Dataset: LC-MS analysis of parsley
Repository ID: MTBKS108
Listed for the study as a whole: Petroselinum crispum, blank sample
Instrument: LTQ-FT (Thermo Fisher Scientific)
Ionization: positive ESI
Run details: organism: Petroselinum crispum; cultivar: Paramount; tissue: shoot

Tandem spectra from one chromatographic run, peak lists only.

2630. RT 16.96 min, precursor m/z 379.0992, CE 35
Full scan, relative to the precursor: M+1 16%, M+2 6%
Strong (above 15% of base peak): [200.9540, 290.9330, 319.0913, 345.0623, 363.0275]
Weak (below 15%): [219.0152, 247.1060, 274.8657, 335.0290, 337.1580]

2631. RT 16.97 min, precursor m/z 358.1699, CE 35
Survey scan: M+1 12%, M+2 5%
Strong (above 15% of base peak): [258.2952, 258.9939, 295.0212, 339.7011, 340.6779]
Weak (below 15%): [114.8936, 163.0479, 209.0547, 294.3160, 314.3827]

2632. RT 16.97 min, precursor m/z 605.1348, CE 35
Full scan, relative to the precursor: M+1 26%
Strong (above 15% of base peak): [397.0565]
Weak (below 15%): [262.9394, 335.1318, 379.1988, 395.2130, 471.0764]

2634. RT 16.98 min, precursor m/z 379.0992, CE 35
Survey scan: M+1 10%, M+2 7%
Strong (above 15% of base peak): [181.1036, 274.1279, 280.8032, 317.0534, 318.9631, 333.1297, 350.9785, 360.8086]
Weak (below 15%): [193.2203, 289.9038]

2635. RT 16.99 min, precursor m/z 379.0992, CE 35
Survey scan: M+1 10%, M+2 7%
Strong (above 15% of base peak): [201.0352, 218.9839, 319.0878, 345.1202, 362.9678]
Weak (below 15%): [265.0358, 275.1291, 290.8323, 293.0482, 337.1744]

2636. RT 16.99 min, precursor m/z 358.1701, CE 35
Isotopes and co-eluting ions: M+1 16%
Strong (above 15% of base peak): [258.7475, 294.8734, 339.9868, 340.6875]
Weak (below 15%): [114.9557, 163.0236, 208.8590, 257.8911, 293.2698, 312.1590]

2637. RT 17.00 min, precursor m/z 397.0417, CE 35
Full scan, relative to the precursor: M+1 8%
Strong (above 15% of base peak): [249.0192, 261.0416, 262.9511, 280.8544, 307.0419, 335.0273, 350.9998, 378.9784]
Weak (below 15%): [272.9445, 309.0449]

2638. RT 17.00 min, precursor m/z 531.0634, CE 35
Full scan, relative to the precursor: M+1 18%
Strong (above 15% of base peak): [397.0005]
Weak (below 15%): [248.9045, 277.0631, 289.0289, 306.9891, 308.9729, 336.8629, 350.9790, 369.1590, 395.1069]

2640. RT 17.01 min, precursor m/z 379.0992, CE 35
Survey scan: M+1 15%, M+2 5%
Strong (above 15% of base peak): [181.0958, 242.9691, 246.2457, 288.8774, 301.2170, 313.2500, 317.1929, 333.1273, 334.2969, 360.9879]

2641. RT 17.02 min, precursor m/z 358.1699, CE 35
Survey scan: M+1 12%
Strong (above 15% of base peak): [258.7768, 294.8337]
Weak (below 15%): [115.0934, 150.0582, 179.0415, 208.8052, 241.0058, 257.1808, 258.1439, 286.8237]

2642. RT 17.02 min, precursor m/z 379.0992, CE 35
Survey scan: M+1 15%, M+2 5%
Strong (above 15% of base peak): [290.9816, 319.0294, 345.0020, 363.0702]
Weak (below 15%): [201.0691, 219.0424, 247.0826, 264.8393, 275.1551, 335.1461]

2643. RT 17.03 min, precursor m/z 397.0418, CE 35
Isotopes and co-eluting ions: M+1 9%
Strong (above 15% of base peak): [248.9844, 260.9758, 263.0195, 280.9573, 307.0104, 335.1057, 351.0737, 379.0428]
Weak (below 15%): [273.0095, 288.9709]

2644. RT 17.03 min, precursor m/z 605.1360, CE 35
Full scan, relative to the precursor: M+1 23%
Strong (above 15% of base peak): [397.1519]
Weak (below 15%): [263.0073, 306.7997, 379.1267, 471.1656, 586.7274]

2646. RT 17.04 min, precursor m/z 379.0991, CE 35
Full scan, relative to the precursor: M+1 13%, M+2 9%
Strong (above 15% of base peak): [181.1528, 289.1580, 319.0390, 343.1501, 351.2243, 361.1149]
Weak (below 15%): [231.0810, 277.1779, 291.1622, 297.2435]

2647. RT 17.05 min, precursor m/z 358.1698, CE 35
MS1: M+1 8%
Strong (above 15% of base peak): [258.2911, 258.9550, 294.2371, 295.0360]
Weak (below 15%): [114.9841, 150.0376, 162.8095, 179.0095, 208.9604, 226.1452]

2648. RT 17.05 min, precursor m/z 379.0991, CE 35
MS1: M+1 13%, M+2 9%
Strong (above 15% of base peak): [319.1125, 345.0321, 362.9887]
Weak (below 15%): [201.1029, 218.9164, 247.1313, 275.0371, 276.3188, 290.8436, 337.0325]

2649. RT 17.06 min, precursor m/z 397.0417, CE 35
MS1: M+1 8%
Strong (above 15% of base peak): [248.9574, 261.0190, 262.9316, 280.9036, 306.8817, 335.0243, 351.0389, 378.9683]
Weak (below 15%): [272.9519, 308.9857]

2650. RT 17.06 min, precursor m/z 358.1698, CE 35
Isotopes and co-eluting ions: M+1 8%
Strong (above 15% of base peak): [288.8056, 324.8705, 342.2216, 342.8609]
Weak (below 15%): [198.0536, 276.7562, 297.0585, 307.0517, 323.8968, 341.3480]

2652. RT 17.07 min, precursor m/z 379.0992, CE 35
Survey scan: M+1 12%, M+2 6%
Strong (above 15% of base peak): [273.1985, 277.1898, 289.1470, 306.9823, 317.2284, 333.1865, 348.3462, 361.1538, 369.7438]
Weak (below 15%): [243.0216]

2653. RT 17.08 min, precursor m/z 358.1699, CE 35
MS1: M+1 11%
Strong (above 15% of base peak): [258.8629, 294.9073, 340.3495, 340.9517]
Weak (below 15%): [115.0092, 150.0384, 226.0668, 258.0178, 294.1843, 339.2454]

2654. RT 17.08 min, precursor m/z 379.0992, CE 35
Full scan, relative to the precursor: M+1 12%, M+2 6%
Strong (above 15% of base peak): [201.0110, 319.0584, 363.0692]
Weak (below 15%): [219.0185, 246.9840, 289.1602, 290.2207, 291.0694, 337.1471, 345.0505]

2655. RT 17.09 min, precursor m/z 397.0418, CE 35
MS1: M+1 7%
Strong (above 15% of base peak): [248.9766, 260.9850, 262.9610, 280.8859, 306.8783, 335.0290, 351.0056, 378.9837]
Weak (below 15%): [272.9492, 309.0098]

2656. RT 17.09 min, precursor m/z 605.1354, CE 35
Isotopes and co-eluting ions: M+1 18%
Strong (above 15% of base peak): [397.0419]
Weak (below 15%): [280.9385, 306.7511, 350.8636, 471.1701, 586.3631]

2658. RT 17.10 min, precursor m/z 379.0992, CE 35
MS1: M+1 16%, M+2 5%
Strong (above 15% of base peak): [202.9812, 243.0489, 245.0865, 247.1285, 289.1663, 317.2274, 318.9965, 343.2932, 360.0754, 361.0116]

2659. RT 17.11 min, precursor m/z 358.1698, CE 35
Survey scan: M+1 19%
Strong (above 15% of base peak): [208.8404, 258.8032, 295.0725]
Weak (below 15%): [114.8877, 150.0462, 162.9251, 178.8975, 240.9630, 257.8223, 293.2830]

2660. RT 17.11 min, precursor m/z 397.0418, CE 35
Strong (above 15% of base peak): [248.9399, 261.0375, 263.1185, 280.9093, 306.8884, 335.0539, 351.0894, 378.9633]
Weak (below 15%): [273.0261, 289.0002]

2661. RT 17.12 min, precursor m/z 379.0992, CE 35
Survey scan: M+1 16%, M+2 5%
Strong (above 15% of base peak): [290.9903, 319.1364, 345.0233, 363.0373]
Weak (below 15%): [200.9471, 219.1115, 251.1562, 274.9569, 337.1163, 362.3781]

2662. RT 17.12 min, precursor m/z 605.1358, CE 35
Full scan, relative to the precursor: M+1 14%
Strong (above 15% of base peak): [397.0423]
Weak (below 15%): [249.0778, 263.0968, 265.0558, 306.8309, 335.2239, 471.1597]

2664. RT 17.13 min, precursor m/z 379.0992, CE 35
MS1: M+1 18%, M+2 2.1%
Strong (above 15% of base peak): [183.2038, 243.0501, 247.0675, 272.9625, 277.0060, 319.0070, 332.9269, 335.1734, 343.0002, 360.9757]

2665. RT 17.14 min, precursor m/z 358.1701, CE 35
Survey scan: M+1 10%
Strong (above 15% of base peak): [258.8361, 294.9156]
Weak (below 15%): [115.0113, 162.8733, 178.9212, 208.9258, 258.2216, 294.2495, 314.2313, 339.6707]

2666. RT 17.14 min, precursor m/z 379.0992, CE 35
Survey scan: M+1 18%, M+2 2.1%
Strong (above 15% of base peak): [219.0813, 319.1044, 345.0285, 363.0439]
Weak (below 15%): [200.9736, 247.0571, 275.0482, 290.2835, 291.1149, 337.1896]

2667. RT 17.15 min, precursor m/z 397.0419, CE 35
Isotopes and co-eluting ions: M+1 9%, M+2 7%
Strong (above 15% of base peak): [248.9448, 260.9797, 262.9750, 280.8721, 306.9634, 335.0233, 351.0455, 379.0379]
Weak (below 15%): [289.0224, 308.9442]

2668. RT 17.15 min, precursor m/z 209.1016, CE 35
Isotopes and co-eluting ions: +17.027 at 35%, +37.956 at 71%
Strong (above 15% of base peak): [162.8335, 168.0198, 191.0200]
Weak (below 15%): [144.9594, 148.9952, 151.1291, 167.0707, 181.0057, 193.0073, 199.8412]

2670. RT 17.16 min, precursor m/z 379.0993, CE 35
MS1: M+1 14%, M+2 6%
Strong (above 15% of base peak): [181.0319, 216.2515, 247.0081, 290.9522, 296.9664, 307.0165, 317.1708, 318.8844, 333.2270, 360.9055]

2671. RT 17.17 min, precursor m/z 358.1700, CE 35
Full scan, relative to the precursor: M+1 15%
Strong (above 15% of base peak): [258.7930, 294.3146, 294.9708, 340.0550, 340.7965]
Weak (below 15%): [114.9931, 162.9650, 209.0012, 240.9335, 339.2620]

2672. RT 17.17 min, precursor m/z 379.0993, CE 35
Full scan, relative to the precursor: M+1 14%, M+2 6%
Strong (above 15% of base peak): [218.9946, 291.0404, 318.7270, 345.0359, 363.1284]
Weak (below 15%): [129.9815, 201.0390, 275.1103, 319.3762, 337.0444]

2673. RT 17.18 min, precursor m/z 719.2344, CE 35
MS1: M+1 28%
Strong (above 15% of base peak): [585.0972, 700.9225]
Weak (below 15%): [395.2125, 437.1890, 455.7904, 553.1315, 569.1611, 584.0840, 586.6253, 614.8018]

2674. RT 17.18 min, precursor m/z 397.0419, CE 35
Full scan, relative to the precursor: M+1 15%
Strong (above 15% of base peak): [248.9602, 260.9602, 262.9801, 280.8973, 306.9344, 335.0571, 350.9946, 378.9683]
Weak (below 15%): [273.0129, 360.8142]

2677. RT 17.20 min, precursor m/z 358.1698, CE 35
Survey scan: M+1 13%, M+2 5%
Strong (above 15% of base peak): [258.8214, 295.0653, 340.6532]
Weak (below 15%): [114.8589, 150.0151, 163.0340, 178.9213, 226.1118, 257.8536, 276.7004]

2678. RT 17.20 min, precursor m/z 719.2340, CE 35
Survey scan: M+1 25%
Strong (above 15% of base peak): [435.1560, 436.8502, 448.7365, 450.7181, 456.2089, 551.3143, 585.0515, 615.0374, 651.7481]
Weak (below 15%): [587.1779]

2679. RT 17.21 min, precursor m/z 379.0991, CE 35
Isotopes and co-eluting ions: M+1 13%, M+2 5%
Strong (above 15% of base peak): [200.9209, 319.1319, 345.0102, 362.9583]
Weak (below 15%): [130.0324, 219.0447, 265.0534, 274.8990, 291.0179, 336.9374]

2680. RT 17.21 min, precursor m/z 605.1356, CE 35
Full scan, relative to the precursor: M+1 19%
Strong (above 15% of base peak): [397.0666]
Weak (below 15%): [262.7829, 335.2139, 396.1754, 471.0705, 509.1713, 514.8877, 587.1601]

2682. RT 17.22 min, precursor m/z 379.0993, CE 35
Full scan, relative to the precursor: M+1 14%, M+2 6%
Strong (above 15% of base peak): [243.0648, 247.0817, 263.0547, 332.8813, 361.1201]
Weak (below 15%): [231.0206, 289.1471, 300.7881, 306.9261, 360.3327]

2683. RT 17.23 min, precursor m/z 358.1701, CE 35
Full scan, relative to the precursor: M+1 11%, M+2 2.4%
Strong (above 15% of base peak): [258.8049, 294.8760]
Weak (below 15%): [114.9807, 150.0604, 162.9243, 208.7882, 241.1334, 258.0573, 277.0382, 294.2423]

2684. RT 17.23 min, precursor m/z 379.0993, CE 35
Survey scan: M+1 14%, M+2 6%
Strong (above 15% of base peak): [201.0716, 219.0742, 319.1303, 345.0403, 362.9487]
Weak (below 15%): [130.0150, 247.1193, 275.1063, 276.9553, 290.9920]

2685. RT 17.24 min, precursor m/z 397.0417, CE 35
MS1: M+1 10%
Strong (above 15% of base peak): [248.9614, 260.9781, 262.9390, 280.8852, 306.9083, 335.0681, 351.0486, 379.0093]
Weak (below 15%): [272.9409, 308.9657]

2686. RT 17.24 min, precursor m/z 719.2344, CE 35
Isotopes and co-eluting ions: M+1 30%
Strong (above 15% of base peak): [377.0115, 449.3192, 527.2554, 542.1517, 585.0671, 615.1592, 701.3156]
Weak (below 15%): [494.9205, 496.3788, 701.9447]

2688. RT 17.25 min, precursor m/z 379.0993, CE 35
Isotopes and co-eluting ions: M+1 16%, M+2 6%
Strong (above 15% of base peak): [145.1119, 181.1457, 204.8999, 230.8692, 247.2269, 277.2302, 291.2276, 319.1198, 335.3242, 361.0871]

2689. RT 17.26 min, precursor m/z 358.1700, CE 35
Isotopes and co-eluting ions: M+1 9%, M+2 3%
Strong (above 15% of base peak): [258.8345, 295.0983, 340.7533]
Weak (below 15%): [114.9610, 162.9765, 208.9823, 226.0137, 241.0046, 257.8611, 339.7832]

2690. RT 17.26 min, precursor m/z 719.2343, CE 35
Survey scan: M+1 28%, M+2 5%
Strong (above 15% of base peak): [289.2359, 393.1463, 397.0746, 464.9673, 536.8722, 583.7689, 585.0458, 616.8096, 632.5383, 701.4398]

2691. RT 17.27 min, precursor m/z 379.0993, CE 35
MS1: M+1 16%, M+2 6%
Strong (above 15% of base peak): [200.9767, 219.0968, 290.9319, 318.9545, 345.0153, 363.0910]
Weak (below 15%): [247.0330, 251.1424, 277.0804, 337.1071]

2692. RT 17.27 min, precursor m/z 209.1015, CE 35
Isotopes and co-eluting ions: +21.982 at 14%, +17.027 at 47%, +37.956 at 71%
Strong (above 15% of base peak): [162.8917, 181.1466, 191.0358]
Weak (below 15%): [144.9454, 148.9853, 164.9053, 168.0886, 179.0822, 193.1108, 200.0765]

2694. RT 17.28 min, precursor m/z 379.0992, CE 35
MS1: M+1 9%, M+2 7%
Strong (above 15% of base peak): [243.1957, 247.0667, 276.9589, 279.0940, 287.9689, 289.0103, 348.9387, 361.1707, 365.4133, 369.8371]

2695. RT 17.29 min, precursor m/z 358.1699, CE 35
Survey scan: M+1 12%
Strong (above 15% of base peak): [258.7449, 295.0226, 340.7506]
Weak (below 15%): [115.0413, 208.7533, 226.0349, 240.9949, 257.8358, 339.4183, 340.0687]

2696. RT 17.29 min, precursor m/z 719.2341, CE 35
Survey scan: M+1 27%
Strong (above 15% of base peak): [436.7195, 477.2958, 496.7982, 508.7878, 510.9608, 557.2101, 566.0319, 584.9508, 616.8175]
Weak (below 15%): [587.3165]

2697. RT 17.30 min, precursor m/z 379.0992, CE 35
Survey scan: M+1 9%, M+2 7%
Strong (above 15% of base peak): [219.0183, 291.0033, 319.0750, 345.1287, 363.1576]
Weak (below 15%): [201.0389, 247.1259, 275.1596, 321.0583, 337.0708]

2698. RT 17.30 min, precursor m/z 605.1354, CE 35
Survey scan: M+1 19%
Strong (above 15% of base peak): [397.1653]
Weak (below 15%): [276.1322, 306.7627, 335.1058, 379.1555, 395.1496, 471.2619, 587.1473]

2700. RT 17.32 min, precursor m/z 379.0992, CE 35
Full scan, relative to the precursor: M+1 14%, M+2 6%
Strong (above 15% of base peak): [181.1143, 276.9242, 288.9675, 317.2843, 333.1547, 334.9352, 360.0507, 361.1354]
Weak (below 15%): [288.2977, 313.0679]

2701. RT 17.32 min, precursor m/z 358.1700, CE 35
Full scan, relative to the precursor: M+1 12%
Strong (above 15% of base peak): [208.7667, 258.8607, 295.1170, 340.7744]
Weak (below 15%): [114.9848, 150.0737, 162.9150, 178.9303, 258.0080, 339.7609]

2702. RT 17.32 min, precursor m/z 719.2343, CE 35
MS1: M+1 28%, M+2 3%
Strong (above 15% of base peak): [395.2297, 467.3727, 496.9247, 527.0438, 557.4796, 572.3438, 585.1426, 587.1762, 615.2794, 701.3306]

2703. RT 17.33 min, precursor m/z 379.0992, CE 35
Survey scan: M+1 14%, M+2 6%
Strong (above 15% of base peak): [201.0446, 291.0510, 319.0755, 345.1697, 363.0092]
Weak (below 15%): [219.0623, 247.1787, 264.9997, 275.1139, 337.1482]

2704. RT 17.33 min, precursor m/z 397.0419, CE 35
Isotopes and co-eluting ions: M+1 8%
Strong (above 15% of base peak): [248.9456, 261.0642, 262.9379, 280.9724, 306.9589, 335.0396, 350.9958, 379.0123]
Weak (below 15%): [273.0523, 289.0452]

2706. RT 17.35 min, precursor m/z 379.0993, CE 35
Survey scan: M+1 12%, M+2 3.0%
Strong (above 15% of base peak): [181.0060, 231.0413, 243.0019, 297.7190, 313.2649, 330.9992, 333.0019, 357.7993, 360.2581, 361.0010]

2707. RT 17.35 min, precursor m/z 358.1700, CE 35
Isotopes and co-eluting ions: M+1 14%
Strong (above 15% of base peak): [208.8987, 258.8853, 294.2567, 295.0091, 340.7232]
Weak (below 15%): [114.9873, 226.0412, 257.9475, 339.2182, 339.8376]

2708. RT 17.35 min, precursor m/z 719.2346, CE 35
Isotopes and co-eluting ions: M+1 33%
Strong (above 15% of base peak): [425.3157, 449.0010, 455.3557, 556.9234, 585.0340, 621.0355, 683.1585]
Weak (below 15%): [436.9023, 497.0125, 656.6606]

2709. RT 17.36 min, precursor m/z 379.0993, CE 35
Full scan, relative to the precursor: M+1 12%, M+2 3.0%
Strong (above 15% of base peak): [201.0501, 319.0312, 345.0788, 363.1598]
Weak (below 15%): [219.1008, 274.9576, 291.1594, 335.1095, 337.1537, 362.4085]

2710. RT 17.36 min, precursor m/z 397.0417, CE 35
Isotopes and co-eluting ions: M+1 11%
Strong (above 15% of base peak): [248.9124, 261.0342, 262.9677, 280.9025, 306.8750, 335.0500, 351.1078, 378.9951]
Weak (below 15%): [272.9644, 308.9507]

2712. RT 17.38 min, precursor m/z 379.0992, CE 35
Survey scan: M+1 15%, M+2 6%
Strong (above 15% of base peak): [274.0260, 276.9125, 288.9514, 290.8350, 295.3214, 321.1758, 332.8891, 342.9252, 348.8568, 360.9120]

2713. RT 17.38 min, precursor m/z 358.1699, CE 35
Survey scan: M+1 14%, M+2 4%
Strong (above 15% of base peak): [258.9639, 294.9108, 339.9052, 340.7982]
Weak (below 15%): [114.9761, 150.0469, 162.9094, 208.9277, 258.1078, 293.8807]

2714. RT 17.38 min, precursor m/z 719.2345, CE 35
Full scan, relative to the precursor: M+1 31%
Strong (above 15% of base peak): [216.8425, 397.1711, 511.1666, 521.5549, 553.1373, 582.7696, 585.3754, 587.2225, 615.1685, 621.0146]

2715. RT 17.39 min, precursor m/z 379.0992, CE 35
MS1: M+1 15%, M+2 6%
Strong (above 15% of base peak): [201.0929, 219.0118, 319.0582, 337.0302, 362.9872]
Weak (below 15%): [129.9652, 275.0106, 290.9349, 334.9960, 345.0215]

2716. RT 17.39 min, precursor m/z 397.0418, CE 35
Strong (above 15% of base peak): [248.9380, 260.9865, 262.9412, 280.9594, 306.8760, 335.0813, 350.9837, 378.9928]
Weak (below 15%): [289.0446, 308.9681]

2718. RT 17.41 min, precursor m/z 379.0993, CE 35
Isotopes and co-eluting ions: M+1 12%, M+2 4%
Strong (above 15% of base peak): [231.2629, 235.1204, 289.0874, 291.2617, 335.1856, 361.0005]
Weak (below 15%): [179.1143, 262.9642, 318.8440, 343.1474]

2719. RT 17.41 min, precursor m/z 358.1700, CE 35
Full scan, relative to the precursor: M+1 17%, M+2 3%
Strong (above 15% of base peak): [258.8207, 294.3495, 295.0137, 339.8731, 340.7244]
Weak (below 15%): [114.9305, 178.8727, 208.9821, 226.0685, 257.8270]

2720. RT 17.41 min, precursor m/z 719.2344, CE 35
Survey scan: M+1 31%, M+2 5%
Strong (above 15% of base peak): [366.3187, 425.4188, 466.7706, 498.0040, 526.9225, 580.2557, 587.1639, 587.7988, 658.7840, 701.3351]

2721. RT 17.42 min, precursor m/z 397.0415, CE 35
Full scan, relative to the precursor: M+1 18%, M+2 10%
Strong (above 15% of base peak): [249.0189, 260.9910, 263.0381, 280.9492, 306.8751, 335.0534, 351.0305, 378.9945]
Weak (below 15%): [273.0139, 308.8333]

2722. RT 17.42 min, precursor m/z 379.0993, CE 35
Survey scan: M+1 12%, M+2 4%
Strong (above 15% of base peak): [201.0399, 219.1098, 319.1333, 345.1577, 362.9674]
Weak (below 15%): [129.9837, 291.2793, 334.8085, 337.1592, 351.3149]

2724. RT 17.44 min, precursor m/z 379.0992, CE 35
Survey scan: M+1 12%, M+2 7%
Strong (above 15% of base peak): [230.9634, 247.1385, 253.0458, 288.3248, 288.9803, 298.1594, 332.7158, 342.2795, 360.3412, 361.2418]

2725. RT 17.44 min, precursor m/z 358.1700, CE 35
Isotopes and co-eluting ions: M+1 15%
Strong (above 15% of base peak): [258.8455, 294.8928, 340.6638]
Weak (below 15%): [114.9806, 149.9496, 208.8454, 226.1206, 240.9641, 258.0942, 277.2239]

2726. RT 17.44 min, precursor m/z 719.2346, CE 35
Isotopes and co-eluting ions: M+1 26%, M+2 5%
Strong (above 15% of base peak): [424.9633, 510.9323, 557.3004, 559.1470, 567.9011, 585.3057, 615.1987, 701.3161]
Weak (below 15%): [592.5806, 673.4525]

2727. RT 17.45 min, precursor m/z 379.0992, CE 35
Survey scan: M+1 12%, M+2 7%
Strong (above 15% of base peak): [319.0009, 345.0170, 363.0521]
Weak (below 15%): [200.9802, 219.0767, 275.0461, 289.2669, 291.2038, 334.9922, 337.0635]

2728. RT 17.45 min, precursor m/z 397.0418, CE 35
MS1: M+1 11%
Strong (above 15% of base peak): [248.9541, 260.9626, 262.9619, 280.9562, 306.8556, 335.0584, 351.0165, 378.9858]
Weak (below 15%): [273.0027, 289.0742]

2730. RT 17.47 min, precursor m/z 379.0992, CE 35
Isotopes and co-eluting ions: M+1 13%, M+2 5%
Strong (above 15% of base peak): [181.2086, 231.1292, 242.9436, 247.1245, 263.0673, 266.9838, 276.0452, 291.1712, 317.2639, 361.3281]

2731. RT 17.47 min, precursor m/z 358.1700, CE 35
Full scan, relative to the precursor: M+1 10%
Strong (above 15% of base peak): [258.8506, 294.8312, 340.7504]
Weak (below 15%): [114.9753, 149.9404, 178.8194, 209.0792, 240.9738, 257.8653, 339.8339]

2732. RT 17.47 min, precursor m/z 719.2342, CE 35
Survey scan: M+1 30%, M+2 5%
Strong (above 15% of base peak): [377.0494, 436.8315, 521.2475, 522.5666, 553.5497, 585.1074, 592.8347, 599.4086, 614.7872, 701.3168]

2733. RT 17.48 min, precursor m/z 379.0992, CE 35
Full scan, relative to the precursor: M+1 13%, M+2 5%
Strong (above 15% of base peak): [201.0093, 219.0840, 290.9945, 319.1329, 345.0675, 363.0578]
Weak (below 15%): [130.0481, 247.1189, 336.1573, 362.3838]

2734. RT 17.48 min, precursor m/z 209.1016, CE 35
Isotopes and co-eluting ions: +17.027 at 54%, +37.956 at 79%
Strong (above 15% of base peak): [162.9353, 168.0445, 191.0793]
Weak (below 15%): [144.9872, 149.0957, 151.0532, 165.0986, 177.0363, 180.9764, 193.1330]

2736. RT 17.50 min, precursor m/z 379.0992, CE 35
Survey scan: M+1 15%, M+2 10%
Strong (above 15% of base peak): [180.9336, 231.1672, 246.9629, 263.0186, 276.9988, 290.1724, 333.1952, 342.2051, 360.1094, 361.3877]

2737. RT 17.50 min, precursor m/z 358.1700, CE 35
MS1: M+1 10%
Strong (above 15% of base peak): [258.8275, 294.3241, 294.9703, 340.8209]
Weak (below 15%): [114.9267, 208.8717, 226.0903, 241.0107, 258.1934, 340.0820]

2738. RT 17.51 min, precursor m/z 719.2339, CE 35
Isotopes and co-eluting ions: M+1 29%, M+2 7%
Strong (above 15% of base peak): [452.9252, 527.3167, 546.2676, 557.0350, 585.0334, 615.0268, 641.1016, 700.9525, 708.0504]
Weak (below 15%): [541.3479]

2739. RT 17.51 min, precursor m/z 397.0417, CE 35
Strong (above 15% of base peak): [249.0227, 260.9629, 262.9419, 280.9126, 306.9033, 335.0391, 350.9770, 378.9613]
Weak (below 15%): [272.9383, 308.9902]

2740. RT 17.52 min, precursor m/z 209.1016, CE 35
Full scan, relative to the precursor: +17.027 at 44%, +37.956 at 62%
Strong (above 15% of base peak): [162.9374, 167.7974, 191.0632]
Weak (below 15%): [144.9363, 149.1185, 153.1032, 176.9780, 180.9723, 193.0346, 200.0783]

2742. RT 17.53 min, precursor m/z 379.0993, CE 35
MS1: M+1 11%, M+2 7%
Strong (above 15% of base peak): [216.1410, 242.9161, 246.9998, 274.2469, 276.2357, 286.9188, 289.0577, 306.9389, 334.3270, 361.1761]

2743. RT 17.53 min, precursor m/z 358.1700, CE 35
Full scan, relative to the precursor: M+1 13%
Strong (above 15% of base peak): [258.8076, 294.9536, 340.6789]
Weak (below 15%): [115.0116, 208.9984, 257.8458, 277.0007, 294.0936, 339.2616, 339.8691]

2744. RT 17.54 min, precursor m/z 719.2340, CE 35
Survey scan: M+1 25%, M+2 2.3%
Strong (above 15% of base peak): [464.8450, 467.1896, 546.9894, 585.1425, 587.4440, 675.4965, 701.2946]
Weak (below 15%): [407.3411, 494.8544, 659.0407]

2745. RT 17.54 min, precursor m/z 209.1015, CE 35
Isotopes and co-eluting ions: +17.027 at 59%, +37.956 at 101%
Strong (above 15% of base peak): [162.9113, 168.0336, 191.0482]
Weak (below 15%): [144.9139, 165.0010, 167.1844, 179.0460, 181.0419, 193.1696, 199.9855]

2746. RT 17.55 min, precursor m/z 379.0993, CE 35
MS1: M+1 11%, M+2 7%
Strong (above 15% of base peak): [201.0331, 219.0879, 319.1322, 345.0082, 362.9978]
Weak (below 15%): [247.1137, 275.1403, 291.1404, 321.1349, 337.0059]

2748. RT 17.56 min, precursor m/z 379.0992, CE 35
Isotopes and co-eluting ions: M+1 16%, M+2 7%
Strong (above 15% of base peak): [181.1123, 247.1079, 274.7120, 276.2210, 301.2791, 319.0143, 321.0496, 333.1294, 334.3913, 361.2229]

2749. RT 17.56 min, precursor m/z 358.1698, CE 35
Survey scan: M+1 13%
Strong (above 15% of base peak): [258.7771, 294.2615, 294.9384]
Weak (below 15%): [114.8775, 162.8413, 209.0157, 226.0276, 257.8901, 339.2559, 339.9386]

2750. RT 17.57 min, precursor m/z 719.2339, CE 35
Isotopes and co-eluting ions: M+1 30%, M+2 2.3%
Strong (above 15% of base peak): [301.3556, 377.2258, 396.1913, 411.3605, 436.7147, 467.2441, 527.0628, 585.1268, 587.3448, 615.1581]
